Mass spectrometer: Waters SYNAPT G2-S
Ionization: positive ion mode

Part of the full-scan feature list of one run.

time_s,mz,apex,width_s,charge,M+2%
603,236.977,6.1e2,76,-,-
603,333.153,5.9e2,51,-,-
603,229.067,5.6e2,56,-,-
603,350.255,5.3e2,78,-,-
603,222.850,4.0e2,41,-,-
603,352.896,3.6e2,76,-,-
603,163.124,3.4e2,41,-,-
603,247.168,3.2e2,28,-,-
606,317.120,2.8e3,243,-,-
606,279.093,1.8e3,260,-,-
606,377.209,1.5e3,15,-,-
606,289.125,1.2e3,44,-,-
606,176.119,9.3e2,41,-,-
606,303.103,7.3e2,20,-,-
606,137.071,7.0e2,126,-,-
606,301.138,6.3e2,28,-,-
606,441.293,5.1e2,48,-,-
606,398.238,4.5e2,28,-,-
606,373.217,3.8e2,76,-,-
606,216.130,3.3e2,28,-,-
606,359.202,3.2e2,33,-,-
606,553.223,2.5e2,28,-,-
606,121.040,2.4e2,56,-,-
606,623.284,2.1e2,28,-,-
611,173.078,4.2e3,247,-,-
611,271.152,7.6e2,60,-,-
611,259.116,4.4e2,144,-,-
611,166.109,4.0e2,71,-,-
611,138.091,2.6e2,48,-,-
611,172.097,2.3e2,72,-,-
614,189.114,5.3e2,76,-,-
614,305.156,4.7e2,109,-,-
614,352.810,4.2e2,76,-,-
614,144.080,4.1e2,92,-,-
614,100.076,3.3e2,56,-,-
614,190.097,3.3e2,76,-,-
614,329.230,3.0e2,43,-,-
619,383.312,2.7e3,16,-,-
619,230.248,8.0e2,236,-,-
619,139.123,6.2e2,40,-,-
619,289.068,5.4e2,48,-,-
619,240.003,5.2e2,128,-,-
619,194.129,4.1e2,71,-,-
619,140.069,3.0e2,40,-,-
622,136.022,4.7e2,235,-,-
622,178.134,4.2e2,48,-,-
622,347.131,4.0e2,247,-,-
622,220.108,3.4e2,20,-,-
622,284.819,3.3e2,16,-,-
622,376.219,3.3e2,63,-,-
622,262.180,2.9e2,68,-,-
622,175.098,2.8e2,56,-,-
622,294.938,2.5e2,135,-,-
622,191.117,2.4e2,51,-,-
622,192.139,2.2e2,111,-,-
627,227.124,3.9e2,52,-,-
627,277.104,3.5e2,40,-,-
627,181.096,3.1e2,56,-,-
627,165.048,2.8e2,100,-,-
627,134.097,2.5e2,162,-,-
627,245.114,2.5e2,28,-,-
627,181.134,2.1e2,36,-,-
627,164.143,1.8e2,53,-,-
631,405.172,1.1e3,124,-,-
631,137.107,9.7e2,210,-,-
631,271.187,6.6e2,252,-,-
631,258.278,4.5e2,240,-,-
631,193.129,3.9e2,36,-,-
631,362.150,3.3e2,215,-,-
631,201.110,3.3e2,76,-,-
631,188.118,3.2e2,184,-,-
631,489.191,3.1e2,43,-,-
634,532.846,6.5e2,20,-,-
634,559.091,3.6e2,84,-,-
634,370.867,3.5e2,44,-,-
634,631.273,3.0e2,75,-,-
634,250.866,2.9e2,72,-,-
634,380.897,2.7e2,131,-,-
634,342.860,2.3e2,23,-,-
639,393.295,1.8e3,16,-,-
639,376.215,5.8e2,104,-,-
639,331.208,5.1e2,60,-,-
639,104.071,3.2e2,199,-,-
639,135.003,3.1e2,167,-,-
639,154.098,2.9e2,67,-,-
639,350.261,2.4e2,28,-,-
639,269.137,2.1e2,44,-,-
639,509.327,1.8e2,28,-,-
642,421.146,7.6e2,139,-,-
642,354.284,5.8e2,107,-,-
642,215.088,5.7e2,107,-,-
642,180.113,5.4e2,128,-,-
642,166.134,4.4e2,56,-,-
642,609.258,2.6e2,56,-,-
642,208.145,2.1e2,52,-,-
642,312.260,1.8e2,28,-,-
647,243.120,7.9e2,243,-,-
647,151.123,5.8e2,56,-,-
647,553.373,4.5e2,20,-,-
647,360.248,4.3e2,39,-,-
